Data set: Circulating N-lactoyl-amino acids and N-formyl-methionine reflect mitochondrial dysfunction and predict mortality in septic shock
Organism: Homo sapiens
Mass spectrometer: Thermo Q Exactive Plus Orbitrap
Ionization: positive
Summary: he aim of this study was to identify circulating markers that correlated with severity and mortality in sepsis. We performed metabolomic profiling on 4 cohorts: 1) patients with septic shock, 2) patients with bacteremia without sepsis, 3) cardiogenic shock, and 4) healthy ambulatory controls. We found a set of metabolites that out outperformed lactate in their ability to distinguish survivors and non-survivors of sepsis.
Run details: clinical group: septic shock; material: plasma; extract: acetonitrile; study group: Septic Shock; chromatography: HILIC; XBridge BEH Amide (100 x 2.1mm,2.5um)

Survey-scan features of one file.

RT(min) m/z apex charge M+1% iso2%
5.23 187.108 8.4e4 - - -
5.23 223.081 8.3e4 - - -
5.23 199.181 5.0e4 - - -
5.25 230.096 1.0e6 - - -
5.25 162.113 9.2e5 - - -
5.25 366.116 7.9e5 - - -
5.25 190.107 3.1e5 - - -
5.25 372.136 3.0e5 - - -
5.25 307.026 2.8e5 - - -
5.25 197.053 2.8e5 - - -
5.25 81.045 2.5e5 - - -
5.25 202.069 2.2e5 - - -
5.25 191.103 1.9e5 - - -
5.25 254.100 9.1e4 - - -
5.25 288.087 7.4e4 - - -
5.25 82.065 5.9e4 - - -
5.25 208.089 5.3e4 - - -
5.27 205.118 1.2e6 1 10 -
5.27 148.097 1.2e6 1 8 -
5.27 350.154 8.7e5 1 10 -
5.27 308.141 7.0e5 - - -
5.27 202.082 6.5e5 1 23 -
5.27 74.097 6.0e5 - - -
5.27 146.092 4.9e5 - - -
5.27 246.091 4.7e5 - - -
5.27 139.050 4.3e5 - - -
5.27 265.105 3.5e5 - - -
5.27 306.137 3.3e5 - - -
5.27 258.109 2.1e5 - - -
5.27 175.119 2.0e5 - - -
5.27 136.037 1.6e5 - - -
5.27 249.085 1.4e5 - - -
5.27 227.139 1.2e5 - - -
5.27 133.097 1.2e5 - - -
5.27 110.060 1.1e5 - - -
5.27 136.062 1.0e5 - - -
5.27 208.118 1.0e5 - - -
5.27 758.569 8.3e4 - - -
5.27 309.131 7.6e4 - - -
5.27 170.081 7.2e4 - - -
5.27 289.072 7.1e4 - - -
5.27 225.207 6.4e4 - - -
5.27 124.039 5.8e4 - - -
5.27 82.053 5.8e4 - - -
5.27 217.107 4.3e4 - - -
5.29 191.018 8.2e5 - - -
5.29 215.139 5.1e5 1 10 -
5.29 337.064 4.7e5 - - -
5.29 147.113 4.5e5 - - -
5.29 302.142 4.5e5 - - -
5.29 156.077 4.3e5 - - -
5.29 245.150 4.2e5 - - -
5.29 245.161 3.1e5 - - -
5.29 100.076 3.1e5 - - -
5.29 194.102 2.8e5 - - -
5.29 334.139 2.8e5 - - -
5.29 359.046 2.6e5 - - -
5.29 110.071 2.0e5 - - -
5.29 141.041 1.4e5 - - -
5.29 301.176 1.4e5 - - -
5.29 304.158 1.4e5 - - -
5.29 172.072 1.3e5 - - -
5.29 404.049 1.1e5 - - -
5.29 139.098 1.0e5 - - -
5.29 227.102 9.2e4 - - -
5.29 72.044 7.8e4 - - -
5.29 172.097 5.1e4 - - -
5.31 267.120 9.1e5 1 11 -
5.31 252.143 9.1e5 2 28 -
5.31 275.074 6.2e5 - - -
5.31 267.109 6.1e5 - - -
5.31 503.279 5.4e5 1 23 -
5.31 388.074 5.0e5 - - -
5.31 120.066 3.9e5 - - -
5.31 432.063 3.2e5 - - -
5.31 592.318 3.0e5 - - -
5.31 102.055 3.0e5 - - -
5.31 227.128 2.9e5 - - -
5.31 120.081 2.8e5 - - -
5.31 85.040 2.4e5 - - -
5.31 245.139 2.3e5 - - -
5.31 236.149 9.7e4 - - -
5.31 101.071 7.0e4 - - -
5.31 182.092 6.6e4 - - -
5.31 126.066 6.4e4 - - -
5.31 154.061 5.2e4 - - -
5.31 158.081 4.2e4 - - -
5.33 417.198 1.2e6 1 18 -
5.33 233.063 1.1e6 - - -
5.33 230.186 1.1e6 1 12 -
5.33 548.291 6.9e5 - - -
5.33 306.155 2.7e5 - - -
5.33 125.071 1.6e5 - - -
5.33 170.092 8.4e4 - - -
5.33 182.628 6.9e4 - - -
5.33 76.076 6.2e4 - - -
5.33 132.115 5.6e4 - - -
5.33 226.155 5.3e4 - - -
5.33 190.119 4.9e4 - - -
5.35 212.999 6.9e5 - - -
5.35 194.118 5.1e5 - - -
5.35 117.066 4.6e5 - - -
5.35 119.073 4.3e5 - - -
5.35 93.065 4.0e5 - - -
5.35 283.094 3.4e5 - - -
5.35 293.063 3.0e5 - - -
5.35 159.077 2.9e5 - - -
5.35 75.055 2.5e5 - - -
5.35 279.048 2.4e5 - - -
5.35 117.102 1.6e5 - - -
5.35 291.048 1.1e5 - - -
5.35 104.992 9.0e4 - - -
5.35 187.144 8.1e4 - - -
5.35 135.081 5.4e4 - - -
5.35 88.022 5.2e4 - - -
5.37 166.086 8.6e5 1 10 -
5.37 273.108 7.4e5 - - -
5.37 160.097 5.3e5 - - -
5.37 375.098 2.4e5 - - -
5.37 98.071 6.3e4 - - -
5.37 173.129 4.4e4 - - -
5.41 181.037 1.2e6 - - -
5.41 136.933 1.0e6 - - -
5.41 120.966 3.9e5 - - -
5.41 198.053 2.7e5 - - -
5.41 476.744 2.2e5 - - -
5.41 378.786 1.8e5 - - -
5.41 338.832 1.5e5 - - -
5.41 304.061 1.2e5 - - -
5.43 267.111 6.7e5 - - -
5.43 244.947 6.6e5 - - -
5.43 256.982 6.3e5 - - -
5.43 166.951 5.6e5 - - -
5.43 179.982 5.2e5 - - -
5.43 274.910 4.4e5 - - -
5.43 176.866 4.3e5 - - -
5.43 84.911 3.9e5 - - -
5.43 268.142 3.3e5 - - -
5.43 356.855 3.2e5 - - -
5.43 263.002 2.7e5 - - -
5.43 481.168 2.1e5 - - -
5.43 242.079 2.0e5 - - -
5.43 218.043 1.9e5 - - -
5.43 158.040 1.7e5 - - -
5.43 414.762 1.6e5 - - -
5.43 314.845 1.5e5 - - -
5.43 246.946 1.4e5 - - -
5.43 342.924 1.3e5 - - -
5.43 446.135 1.2e5 - - -
5.43 476.763 1.1e5 - - -
5.43 402.098 9.5e4 - - -
5.45 414.897 8.4e5 - - -
5.45 584.815 7.5e5 - - -
5.45 176.869 6.5e5 - - -
5.45 630.782 6.0e5 - - -
5.45 532.806 4.8e5 - - -
5.45 376.825 4.6e5 - - -
5.45 608.718 3.9e5 - - -
5.45 234.901 3.6e5 - - -
5.45 336.853 3.5e5 - - -
5.45 138.934 2.8e5 - - -
5.45 514.872 2.4e5 - - -
5.45 572.741 2.2e5 - - -
5.45 454.832 2.1e5 - - -
5.45 182.058 2.1e5 - - -
5.45 688.720 2.0e5 - - -
5.45 904.642 2.0e5 - - -
5.45 808.649 1.9e5 - - -
5.45 79.990 1.9e5 - - -
5.45 669.738 1.9e5 - - -
5.45 124.923 1.8e5 - - -
5.45 634.761 1.8e5 - - -
5.45 707.695 1.7e5 - - -
5.45 308.850 1.5e5 - - -
5.45 650.786 1.3e5 - - -
5.45 351.099 1.1e5 - - -
5.45 534.843 1.1e5 - - -
5.45 158.021 8.1e4 - - -
5.45 136.832 6.7e4 - - -
5.47 434.867 1.1e6 - - -
5.47 472.785 1.0e6 - - -
5.47 122.925 1.0e6 - - -
5.47 336.872 6.6e5 - - -
5.47 513.053 6.1e5 - - -
5.47 176.867 6.0e5 - - -
5.47 220.902 5.7e5 - - -
5.47 736.715 5.4e5 1 48 -
5.47 512.874 5.1e5 - - -
5.47 716.747 5.1e5 - - -
5.47 670.737 4.3e5 - - -
5.47 687.726 4.1e5 - - -
5.47 376.806 4.0e5 - - -
5.47 586.813 4.0e5 - - -
5.47 766.713 3.8e5 - - -
5.47 632.782 3.8e5 1 27 -
5.47 617.771 3.8e5 - - -
5.47 785.703 3.7e5 1 59 -
5.47 922.754 3.7e5 - - -
5.47 136.950 3.6e5 - - -
5.47 136.958 3.5e5 - - -
5.47 610.851 3.3e5 - - -
5.47 814.723 3.1e5 - - -
5.47 638.738 3.1e5 - - -
5.47 834.690 3.0e5 1 83 -
5.47 639.737 2.8e5 - - -
5.47 416.895 2.7e5 - - -
5.47 768.715 2.5e5 - - -
5.47 572.760 2.4e5 - - -
5.47 735.716 2.3e5 - - -
5.47 589.749 2.3e5 - - -
5.47 588.750 2.2e5 - - -
5.47 624.749 2.2e5 - - -
5.47 236.903 2.2e5 - - -
5.47 169.961 2.2e5 - - -
5.47 514.833 2.2e5 - - -
5.47 534.805 2.1e5 - - -
5.47 612.809 2.0e5 - - -
5.47 610.716 1.7e5 - - -
5.47 572.780 1.6e5 - - -
5.47 176.864 1.5e5 - - -
5.47 722.726 1.4e5 - - -
5.47 708.827 1.4e5 - - -
5.47 667.262 1.3e5 - - -
5.47 534.824 1.3e5 - - -
5.47 552.810 1.2e5 - - -
5.47 418.854 1.1e5 - - -
5.47 276.908 1.0e5 - - -
5.47 748.764 9.9e4 - - -
5.47 182.888 9.8e4 - - -
5.47 176.889 9.0e4 - - -
5.49 532.845 1.2e6 - - -
5.49 862.714 1.1e6 1 39 75
5.49 374.809 1.0e6 - - -
5.49 630.822 1.0e6 1 13 10
5.49 318.879 8.9e5 - - -
5.49 960.691 7.8e5 - - -
5.49 962.688 7.6e5 - - -
5.49 194.905 6.2e5 - - -
5.49 388.861 6.1e5 - - -
5.49 294.880 5.7e5 - - -
5.49 178.880 5.4e5 - - -
5.49 804.671 4.6e5 1 69 -
5.49 728.801 4.5e5 - - -
5.49 920.756 4.2e5 - - -
5.49 474.784 4.0e5 - - -
5.49 618.770 3.2e5 - - -
5.49 474.803 3.2e5 - - -
5.49 695.783 3.1e5 - - -
5.49 138.933 3.1e5 - - -
5.49 320.877 2.9e5 - - -
5.49 784.705 2.8e5 - - -
5.49 866.695 2.7e5 - - -
5.49 826.777 2.6e5 - - -
5.49 140.942 2.2e5 - - -
5.49 619.767 2.2e5 - - -
5.49 390.858 2.2e5 - - -
5.49 416.855 2.2e5 - - -
5.49 902.649 2.1e5 - - -
5.49 686.728 2.0e5 - - -
5.49 884.674 1.8e5 - - -
5.49 637.739 1.8e5 - - -
5.49 83.222 1.7e5 - - -
5.49 114.893 1.6e5 - - -
5.49 94.934 1.6e5 - - -
5.49 222.900 1.5e5 - - -
5.49 315.879 1.4e5 - - -
5.49 952.637 1.4e5 - - -
5.49 668.259 1.4e5 - - -
5.49 355.012 1.4e5 - - -
5.49 338.869 8.5e4 - - -
5.50 112.896 5.9e5 - - -
5.50 77.927 5.4e5 - - -
5.50 265.035 4.4e5 - - -
5.50 432.851 4.3e5 - - -
5.50 469.027 4.0e5 - - -
5.50 662.861 3.5e5 - - -
5.50 706.694 3.0e5 - - -
5.50 94.932 2.8e5 - - -
5.50 670.758 2.4e5 - - -
5.50 434.849 1.7e5 - - -
5.50 632.802 1.5e5 - - -
5.50 137.819 1.4e5 - - -
5.50 332.688 1.2e5 - - -
5.50 180.966 1.1e5 - - -
5.50 123.920 1.0e5 - - -
5.50 276.868 1.0e5 - - -
5.50 490.834 9.8e4 - - -
5.50 96.934 8.1e4 - - -
5.50 476.781 7.6e4 - - -
5.52 655.851 1.2e6 1 13 42
5.52 132.066 9.4e5 - - -
5.52 756.838 7.6e5 - - -
5.52 461.895 5.3e5 - - -
5.52 207.978 4.9e5 - - -
5.52 796.775 3.8e5 - - -
5.52 368.926 3.6e5 - - -
5.52 758.839 3.5e5 - - -
5.52 600.819 3.4e5 - - -
5.52 499.833 3.0e5 - - -
5.52 660.838 2.9e5 - - -
5.52 98.926 2.9e5 - - -
5.52 564.881 2.7e5 - - -
5.52 894.751 2.7e5 - - -
5.52 793.762 2.5e5 - - -
5.52 420.897 2.4e5 - - -
5.52 94.926 2.3e5 - - -
5.52 348.957 2.2e5 - - -
5.52 856.814 2.1e5 - - -
5.52 616.851 2.1e5 - - -
5.52 86.909 1.9e5 - - -
5.52 466.904 1.7e5 - - -
5.52 235.037 1.5e5 - - -
5.52 564.862 1.4e5 - - -
5.52 365.916 1.3e5 - - -
5.52 178.865 1.2e5 - - -
5.52 138.993 8.4e4 - - -
5.54 224.943 1.1e6 - - -
5.54 464.906 1.1e6 - - -
5.54 592.921 1.0e6 - - -
5.54 687.888 8.7e5 - - -
5.54 319.910 7.4e5 - - -
5.54 494.944 7.4e5 - - -
5.54 589.911 7.0e5 - - -
5.54 559.873 6.1e5 - - -
5.54 502.843 6.0e5 - - -
5.54 366.911 5.8e5 - - -
5.54 491.934 5.4e5 - - -
5.54 692.898 5.1e5 - - -
5.54 306.889 4.9e5 - - -
5.54 324.918 4.9e5 - - -
5.54 300.988 4.8e5 - - -
5.54 136.994 4.6e5 - - -
5.54 698.797 4.6e5 - - -
5.54 121.923 4.6e5 - - -
5.54 594.920 4.5e5 - - -
5.54 401.856 4.4e5 - - -
5.54 398.965 4.2e5 - - -
5.54 406.864 3.9e5 - - -
5.54 92.062 3.8e5 - - -
5.54 221.933 3.7e5 - - -
5.54 109.917 3.4e5 - - -
5.54 562.863 3.3e5 - - -
5.54 464.887 3.1e5 - - -
5.54 518.874 2.8e5 - - -
5.54 172.973 2.6e5 - - -
5.54 226.941 2.6e5 - - -
5.54 504.841 2.5e5 - - -
5.54 406.845 2.1e5 - - -
5.54 362.855 1.7e5 - - -
5.54 662.818 1.5e5 - - -
5.54 700.772 1.4e5 - - -
5.54 136.070 1.2e5 - - -
5.54 597.808 1.2e5 - - -
5.54 176.954 1.2e5 - - -
5.54 234.958 1.0e5 - - -
5.54 333.097 9.2e4 - - -
5.56 376.018 2.1e5 - - -
5.56 158.040 9.1e4 - - -
5.58 177.879 9.7e5 - - -
5.58 213.006 9.3e5 - - -
5.58 208.048 8.9e5 - - -
5.58 245.053 8.9e5 - - -
5.58 172.031 7.8e5 - - -
5.58 152.022 7.4e5 - - -
5.58 332.817 6.1e5 - - -
5.58 175.050 5.9e5 - - -
5.58 176.883 5.8e5 - - -
5.58 155.041 5.1e5 - - -
5.58 441.958 4.9e5 - - -
5.58 570.762 4.5e5 - - -
5.58 241.095 4.4e5 - - -
5.58 428.795 4.3e5 - - -
5.58 668.737 4.2e5 - - -
5.58 248.002 3.6e5 - - -
5.58 539.935 2.9e5 - - -
5.58 345.979 2.5e5 - - -
5.58 140.918 2.1e5 - - -
5.58 534.785 2.0e5 - - -
5.58 806.649 1.7e5 - - -
5.58 335.877 1.3e5 - - -
5.60 138.919 9.2e5 - - -
5.60 412.764 4.8e5 - - -
5.60 474.764 3.2e5 - - -
5.60 351.069 3.0e5 - - -
5.60 632.760 2.7e5 - - -
5.60 670.715 2.3e5 - - -
5.60 510.740 2.1e5 - - -
5.60 526.772 2.0e5 - - -
5.60 768.694 1.9e5 - - -
5.60 414.762 1.9e5 - - -
5.60 279.110 1.8e5 - - -
5.60 203.139 1.7e5 - - -
5.60 434.830 1.6e5 - - -
5.60 338.851 1.2e5 - - -
5.60 334.815 1.1e5 - - -
5.60 99.055 8.5e4 - - -
5.62 396.022 4.9e5 - - -
5.62 116.030 3.6e5 - - -
5.64 314.787 1.2e6 - - -
5.64 232.842 1.0e6 - - -
